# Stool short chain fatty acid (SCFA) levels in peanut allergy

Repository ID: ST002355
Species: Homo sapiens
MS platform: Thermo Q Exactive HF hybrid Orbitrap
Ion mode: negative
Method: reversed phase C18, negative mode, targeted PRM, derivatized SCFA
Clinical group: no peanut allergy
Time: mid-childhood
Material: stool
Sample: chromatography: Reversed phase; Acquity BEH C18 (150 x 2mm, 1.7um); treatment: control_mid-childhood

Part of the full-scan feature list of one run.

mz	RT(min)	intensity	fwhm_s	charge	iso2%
402.8982	8.17	1.4e4	2	-	-
168.0290	8.17	1.3e4	5	-	-
366.0348	8.17	1.2e4	2	-	-
263.1568	8.17	1.9e4	3	-	-
250.8870	8.17	1.9e4	22	-	-
321.9034	8.17	1.6e4	6	-	-
330.8986	8.17	1.6e4	4	-	-
224.5193	8.17	1.5e4	5	-	-
313.1229	8.17	2.0e4	3	-	-
357.1854	8.17	1.9e4	3	-	-
339.0869	8.17	1.7e4	5	-	-
436.0211	8.17	1.6e4	4	-	-
359.8706	8.17	1.6e4	5	-	-
178.8143	8.17	1.5e4	4	-	-
165.0181	8.17	1.5e4	65	-	-
401.0267	8.18	2.3e4	4	-	-
175.9676	8.18	2.0e4	4	-	-
160.9142	8.18	2.0e4	9	-	-
156.8943	8.18	1.9e4	56	-	-
424.9111	8.18	1.6e4	3	-	-
227.9658	8.18	1.6e4	8	-	-
325.0317	8.18	1.6e4	5	-	-
325.9058	8.18	1.5e4	6	-	-
433.1273	8.18	1.3e4	6	-	-
396.8814	8.18	1.2e4	4	-	-
227.0371	8.18	2.3e4	6	-	-
288.9527	8.18	1.7e4	6	-	-
486.1761	8.19	2.0e4	3	-	-
339.9084	8.19	1.3e4	5	-	-
169.0495	8.19	1.2e4	4	-	-
159.8927	8.19	1.1e4	4	-	-
150.9816	8.20	2.3e4	4	-	-
265.1475	8.20	2.0e4	69	-	-
361.0818	8.20	2.0e4	4	-	-
336.0809	8.20	1.6e4	2	-	-
434.9977	8.20	1.6e4	3	-	-
181.0155	8.20	1.3e4	9	-	-
290.8730	8.20	1.8e4	47	-	-
427.8577	8.20	1.3e4	12	-	-
362.8740	8.20	1.3e4	48	-	-
459.8837	8.20	8.5e3	3	-	-
402.8982	8.21	1.2e4	11	-	-
362.9020	8.21	1.8e4	2	-	-
367.0103	8.21	1.4e4	1	-	-
215.9258	8.21	1.0e4	11	-	-
388.8908	8.21	1.0e4	61	-	-
430.9278	8.21	9.4e3	8	-	-
209.9346	8.21	8.4e3	37	-	-
389.8912	8.21	7.9e3	60	-	-
183.0265	8.21	7.2e3	1	-	-
250.1444	8.22	1.4e4	60	-	-
182.9876	8.22	9.3e3	35	-	-
330.1091	8.22	8.2e3	3	-	-
248.9090	8.22	1.5e4	56	-	-
318.8745	8.22	1.4e4	10	-	-
318.9784	8.22	1.3e4	2	-	-
197.0809	8.22	1.0e4	26	-	-
384.8841	8.22	8.3e3	60	-	-
216.9277	8.22	6.5e3	2	-	-
200.0095	8.22	6.1e3	3	-	-
283.1005	8.23	1.6e4	4	-	-
358.8605	8.23	1.2e4	60	-	-
215.0917	8.23	1.1e4	33	-	-
356.9236	8.23	1.1e4	25	-	-
221.9021	8.23	1.0e4	60	-	-
216.8980	8.23	1.0e4	13	-	-
274.9599	8.23	9.8e3	6	-	-
222.1485	8.23	9.3e3	2	-	-
229.1438	8.23	8.2e3	30	-	-
275.9057	8.23	7.6e3	24	-	-
311.1318	8.23	6.8e3	3	-	-
352.9117	8.23	6.5e3	6	-	-
182.8956	8.23	6.0e3	2	-	-
168.0291	8.23	1.3e4	9	-	-
228.9594	8.23	9.9e3	8	-	-
411.8932	8.23	9.1e3	24	-	-
320.9762	8.23	8.7e3	2	-	-
215.0666	8.23	7.3e3	7	-	-
355.8546	8.23	6.3e3	4	-	-
216.9183	8.24	6.4e3	3	-	-
321.1914	8.24	6.2e3	15	-	-
299.1318	8.25	1.7e4	6	-	-
187.9408	8.25	5.8e3	3	-	-
199.0967	8.26	1.0e4	10	-	-
174.0010	8.26	9.7e3	53	-	-
235.8614	8.26	7.9e3	5	-	-
203.0554	8.26	6.1e3	6	-	-
351.9006	8.26	6.8e3	10	-	-
197.8070	8.26	6.4e3	3	-	-
187.0602	8.26	5.9e3	3	-	-
180.0404	8.26	1.5e4	5	-	-
271.1548	8.26	7.6e3	6	-	-
162.0185	8.26	7.0e3	7	-	-
245.8925	8.26	5.8e3	3	-	-
202.9601	8.27	7.7e3	24	-	-
267.8864	8.27	7.0e3	5	-	-
398.8861	8.27	6.1e3	5	-	-
169.0495	8.27	6.8e3	4	-	-
198.0784	8.27	6.5e3	3	-	-
386.8619	8.27	5.9e3	2	-	-
313.0280	8.28	9.4e3	7	-	-
314.9236	8.28	8.1e3	31	-	-
316.9055	8.28	1.3e4	37	-	-
243.1596	8.28	7.0e3	5	-	-
296.1475	8.29	9.0e3	2	-	-
228.9934	8.29	8.6e3	60	-	-
265.9102	8.29	6.1e3	3	-	-
273.9230	8.29	6.0e3	4	-	-
373.9046	8.29	6.6e3	5	-	-
200.1283	8.29	6.4e3	8	-	-
162.8379	8.30	8.3e3	33	-	-
237.8970	8.30	6.0e3	6	-	-
190.8874	8.30	5.9e3	6	-	-
160.9142	8.30	1.2e4	4	-	-
363.0422	8.30	7.8e3	2	-	-
393.0815	8.30	6.3e3	2	-	-
299.0260	8.30	1.7e4	3	-	-
174.9959	8.30	1.6e4	8	-	-
181.0152	8.30	1.0e4	16	-	-
366.8744	8.30	8.7e3	60	-	-
249.9341	8.30	7.8e3	27	-	-
180.9302	8.30	7.3e3	2	-	-
355.1113	8.30	7.0e3	6	-	-
183.0265	8.30	6.1e3	7	-	-
237.9555	8.30	5.9e3	8	-	-
335.0932	8.31	8.8e3	4	-	-
411.8543	8.31	7.2e3	21	-	-
313.8801	8.31	7.1e3	9	-	-
165.9295	8.31	6.8e3	7	-	-
156.9146	8.31	6.5e3	19	-	-
253.9546	8.32	1.3e4	58	-	-
309.8560	8.32	7.2e3	4	-	-
433.8362	8.32	6.6e3	3	-	-
256.8945	8.32	6.3e3	7	-	-
210.9491	8.32	6.3e3	9	-	-
314.1145	8.32	1.3e4	4	-	-
345.9013	8.32	1.1e4	9	-	-
157.0494	8.33	1.3e4	36	-	-
365.8883	8.33	9.6e3	3	-	-
199.8988	8.33	1.5e4	19	-	-
207.9753	8.33	6.2e3	5	-	-
160.9142	8.34	1.3e4	8	-	-
391.0443	8.34	1.0e4	9	-	-
273.9180	8.34	1.0e4	61	-	-
403.8780	8.34	7.2e3	32	-	-
329.1061	8.34	6.8e3	5	-	-
156.9241	8.34	1.9e4	43	-	-
293.8845	8.34	1.8e4	60	-	-
244.8970	8.34	7.7e3	7	-	-
280.9379	8.34	6.5e3	4	-	-
216.9182	8.34	6.2e3	6	-	-
310.8617	8.34	5.8e3	8	-	-
341.1059	8.34	1.9e4	11	-	-
350.9233	8.34	7.6e3	13	-	-
168.9479	8.34	5.9e3	2	-	-
425.1249	8.35	1.5e4	21	-	-
261.0586	8.35	1.4e4	7	-	-
430.8598	8.35	9.3e3	31	-	-
401.1166	8.35	7.4e3	2	-	-
398.8861	8.35	7.3e3	53	-	-
412.1490	8.35	6.5e3	4	-	-
319.8887	8.35	6.0e3	15	-	-
344.1250	8.35	5.9e3	8	-	-
479.1329	8.36	8.0e3	5	-	-
369.1372	8.36	7.8e3	16	-	-
153.8674	8.36	7.0e3	10	-	-
257.1390	8.36	1.7e4	7	-	-
257.8187	8.36	1.3e4	61	-	-
438.8734	8.36	1.2e4	61	-	-
312.9349	8.36	6.3e3	7	-	-
207.0655	8.37	1.5e4	9	-	-
385.1323	8.37	7.4e3	32	-	-
174.9137	8.37	1.6e4	7	-	-
169.8326	8.37	8.9e3	57	-	-
235.8612	8.37	8.2e3	9	-	-
254.9052	8.37	7.7e3	13	-	-
201.0760	8.37	7.6e3	11	-	-
229.0711	8.38	7.4e3	16	-	-
316.1971	8.38	8.8e3	3	-	-
198.9218	8.38	7.7e3	9	-	-
162.0185	8.38	6.8e3	7	-	-
309.8560	8.39	6.5e3	1	-	-
199.9387	8.39	8.7e3	59	-	-
182.9204	8.39	6.0e3	12	-	-
215.0091	8.40	1.8e4	2	-	-
259.1547	8.40	1.7e4	5	-	-
265.9102	8.40	6.1e3	5	-	-
209.0117	8.40	6.0e3	12	-	-
385.9756	8.40	1.4e4	3	-	-
243.9556	8.40	8.7e3	55	-	-
160.8408	8.40	8.7e3	54	-	-
237.9555	8.40	7.3e3	2	-	-
248.8866	8.40	6.9e3	5	-	-
315.1235	8.40	5.9e3	8	-	-
280.9378	8.40	5.9e3	8	-	-
159.9807	8.41	8.2e3	51	-	-
222.8852	8.42	1.6e4	63	-	-
171.1016	8.42	7.2e3	44	-	-
175.0600	8.42	6.2e3	7	-	-
325.1110	8.42	1.6e4	9	-	-
316.8869	8.42	9.2e3	60	-	-
250.9642	8.43	1.3e4	61	-	-
244.8970	8.43	7.1e3	2	-	-
183.0264	8.43	5.8e3	5	-	-
261.8919	8.44	1.0e4	58	-	-
238.0463	8.44	8.8e3	6	-	-
166.0134	8.44	6.2e3	14	-	-
345.1702	8.44	1.0e4	6	-	-
396.8814	8.44	6.7e3	14	-	-
391.1759	8.44	8.2e3	5	-	-
356.9404	8.44	6.2e3	8	-	-
479.1328	8.45	8.8e3	4	-	-
412.1488	8.45	6.2e3	4	-	-
244.9390	8.45	6.1e3	5	-	-
306.0728	8.46	1.5e4	3	-	-
243.1596	8.46	9.8e3	12	-	-
426.8478	8.46	7.6e3	27	-	-
335.0931	8.46	6.6e3	2	-	-
160.8915	8.46	5.9e3	4	-	-
425.1612	8.46	7.8e3	9	-	-
181.9309	8.46	7.5e3	49	-	-
239.0531	8.46	5.8e3	7	-	-
174.9959	8.47	1.7e4	8	-	-
343.8666	8.47	1.5e4	62	-	-
300.0985	8.47	1.1e4	3	-	-
235.9896	8.47	8.1e3	16	-	-
337.8886	8.47	7.5e3	22	-	-
197.9222	8.47	7.2e3	21	-	-
312.9348	8.47	6.5e3	19	-	-
165.9295	8.47	6.4e3	15	-	-
350.9233	8.47	7.5e3	11	-	-
183.9135	8.47	6.9e3	5	-	-
323.9000	8.47	6.8e3	3	-	-
401.1166	8.47	6.6e3	4	-	-
324.9421	8.47	6.1e3	7	-	-
212.9101	8.47	5.9e3	2	-	-
346.1040	8.48	6.8e3	2	-	-
266.9941	8.48	6.0e3	18	-	-
363.0943	8.48	5.9e3	2	-	-
185.0809	8.48	1.5e4	27	-	-
187.0602	8.48	8.2e3	10	-	-
295.8813	8.48	7.2e3	8	-	-
210.9491	8.48	5.8e3	9	-	-
186.9383	8.48	6.3e3	9	-	-
305.9172	8.49	9.7e3	60	-	-
462.8788	8.49	6.1e3	1	-	-
433.8361	8.49	6.0e3	3	-	-
197.8070	8.49	6.0e3	5	-	-
160.9142	8.50	1.3e4	16	-	-
377.8665	8.50	7.3e3	29	-	-
215.1281	8.50	6.3e3	2	-	-
237.8970	8.50	6.0e3	23	-	-
330.1459	8.50	6.0e3	6	-	-
199.8987	8.50	1.4e4	5	-	-
153.8673	8.50	5.9e3	5	-	-
286.9694	8.51	7.9e3	56	-	-
268.8680	8.51	6.7e3	17	-	-
190.9463	8.51	1.1e4	59	-	-
287.9052	8.51	6.0e3	8	-	-
241.8820	8.52	1.5e4	49	-	-
393.8932	8.52	7.4e3	9	-	-
183.0264	8.52	6.4e3	5	-	-
295.0794	8.52	6.0e3	9	-	-
274.8855	8.52	5.9e3	2	-	-
252.9962	8.52	1.4e4	61	-	-
430.9278	8.52	7.1e3	15	-	-
212.0193	8.52	6.7e3	9	-	-
200.1283	8.52	6.7e3	5	-	-
267.8864	8.52	6.5e3	9	-	-
236.9358	8.52	5.9e3	2	-	-
345.8637	8.52	5.9e3	3	-	-
255.1234	8.52	2.1e4	13	-	-
294.1093	8.52	1.9e4	3	-	-
218.9696	8.52	7.3e3	40	-	-
177.9046	8.52	5.8e3	6	-	-
313.8802	8.53	6.2e3	5	-	-
288.9142	8.53	7.4e3	10	-	-
152.9242	8.54	6.3e3	7	-	-
312.8847	8.55	6.5e3	15	-	-
429.8590	8.55	1.3e4	61	-	-
331.1547	8.55	1.2e4	9	-	-
299.1318	8.55	6.3e3	2	-	-
173.0445	8.55	6.3e3	8	-	-
185.0421	8.55	6.1e3	7	-	-
212.9101	8.55	6.1e3	8	-	-
181.0151	8.56	8.1e3	8	-	-
301.9178	8.56	1.3e4	61	-	-
174.9958	8.57	1.3e4	7	-	-
297.0798	8.57	7.6e3	10	-	-
375.8773	8.57	1.6e4	76	-	-
201.0759	8.57	7.1e3	11	-	-
274.9599	8.57	6.8e3	18	-	-
235.9894	8.57	6.7e3	6	-	-
282.9493	8.57	5.9e3	3	-	-
297.1162	8.58	2.4e4	6	-	-
154.9893	8.58	7.6e3	21	-	-
227.0530	8.58	6.4e3	7	-	-
153.8674	8.58	6.1e3	12	-	-
299.0953	8.59	1.2e4	6	-	-
150.9456	8.59	1.2e4	62	-	-
222.9055	8.59	7.5e3	32	-	-
239.9345	8.59	7.4e3	44	-	-
259.9089	8.59	6.4e3	30	-	-
309.8696	8.59	6.4e3	17	-	-
320.9032	8.60	1.1e4	61	-	-
168.9478	8.60	6.6e3	11	-	-
265.9101	8.60	6.5e3	10	-	-
387.8757	8.60	6.0e3	15	-	-
165.8932	8.61	1.3e4	59	-	-
235.8611	8.61	8.0e3	16	-	-
162.0185	8.61	6.9e3	6	-	-
323.9001	8.61	6.2e3	3	-	-
187.9409	8.61	6.1e3	22	-	-
218.9336	8.62	1.1e4	60	-	-
318.9517	8.62	6.0e3	11	-	-
198.9217	8.62	5.8e3	2	-	-
182.9204	8.62	7.0e3	7	-	-
371.1166	8.63	9.0e3	7	-	-
366.9303	8.63	5.9e3	2	-	-
190.8874	8.63	6.8e3	22	-	-
174.9138	8.64	1.6e4	15	-	-
356.9404	8.64	5.9e3	5	-	-
456.1269	8.64	2.3e4	3	-	-
353.1424	8.64	2.0e4	8	-	-
263.8890	8.64	7.3e3	44	-	-
269.1391	8.65	8.7e3	17	-	-
170.8321	8.65	6.9e3	36	-	-
280.9377	8.65	6.3e3	4	-	-
199.8987	8.65	1.4e4	8	-	-
310.8617	8.65	7.7e3	26	-	-
164.0454	8.65	7.0e3	40	-	-
268.8680	8.65	6.9e3	2	-	-
459.8838	8.65	5.9e3	5	-	-
269.0558	8.66	1.2e4	16	-	-
423.0822	8.66	1.1e4	2	-	-
255.0328	8.66	9.1e3	60	-	-
310.1598	8.66	8.3e3	2	-	-
247.8896	8.66	7.2e3	38	-	-
274.8853	8.66	6.6e3	2	-	-
450.1012	8.66	1.0e4	3	-	-
255.8216	8.67	1.3e4	60	-	-
215.0665	8.67	6.0e3	3	-	-
254.9052	8.67	7.4e3	31	-	-
351.9006	8.67	7.2e3	11	-	-
167.1066	8.67	2.1e4	15	-	-
380.2367	8.67	2.0e4	14	-	-
447.2208	8.67	1.9e4	14	-	-
341.0550	8.67	1.0e4	17	-	-
249.0707	8.67	7.2e3	3	-	-
437.8479	8.67	7.1e3	34	-	-
216.8979	8.67	6.8e3	4	-	-
313.8801	8.67	6.3e3	5	-	-
234.1574	8.67	6.1e3	5	-	-
237.9555	8.67	6.1e3	17	-	-
265.8895	8.68	1.8e4	62	-	-
247.0737	8.68	1.5e4	16	-	-
325.9006	8.68	1.1e4	60	-	-
244.9849	8.68	7.7e3	15	-	-
299.1317	8.68	7.3e3	4	-	-
279.9542	8.68	6.4e3	5	-	-
267.8864	8.68	6.1e3	3	-	-
347.0720	8.68	2.3e4	15	-	-
355.1945	8.68	1.3e4	37	-	-
258.1059	8.69	9.1e3	14	-	-
175.0601	8.69	7.3e3	17	-	-
252.8829	8.69	7.3e3	3	-	-
324.9421	8.69	6.6e3	11	-	-
427.1103	8.69	6.5e3	4	-	-
226.9000	8.69	5.8e3	4	-	-
415.0595	8.70	8.7e3	4	-	-
397.1297	8.70	8.1e3	5	-	-
266.9941	8.70	6.9e3	2	-	-
187.0602	8.70	6.8e3	15	-	-
200.9972	8.70	6.3e3	9	-	-
439.1404	8.70	8.6e3	9	-	-
225.9150	8.70	7.1e3	26	-	-
295.8813	8.70	6.4e3	13	-	-
212.0193	8.70	6.4e3	5	-	-
198.9217	8.70	6.3e3	13	-	-
265.9102	8.71	7.7e3	34	-	-
447.1432	8.71	7.4e3	1	-	-
411.8543	8.71	7.3e3	15	-	-
168.9191	8.71	7.3e3	34	-	-
183.9135	8.71	6.5e3	4	-	-
433.8703	8.71	1.9e4	63	-	-
265.8505	8.71	1.9e4	61	-	-
181.0157	8.71	1.0e4	6	-	-
283.1005	8.71	9.1e3	8	-	-
399.9194	8.71	7.6e3	34	-	-
371.1894	8.71	7.1e3	4	-	-
165.9295	8.71	6.4e3	8	-	-
154.9893	8.71	6.2e3	3	-	-
253.9031	8.71	6.1e3	5	-	-
373.1498	8.71	1.8e4	7	-	-
209.8330	8.71	1.8e4	57	-	-
409.1298	8.71	1.1e4	8	-	-
271.1184	8.71	7.9e3	36	-	-
373.1686	8.71	7.7e3	3	-	-
180.9301	8.71	7.5e3	2	-	-
426.8477	8.71	7.1e3	30	-	-
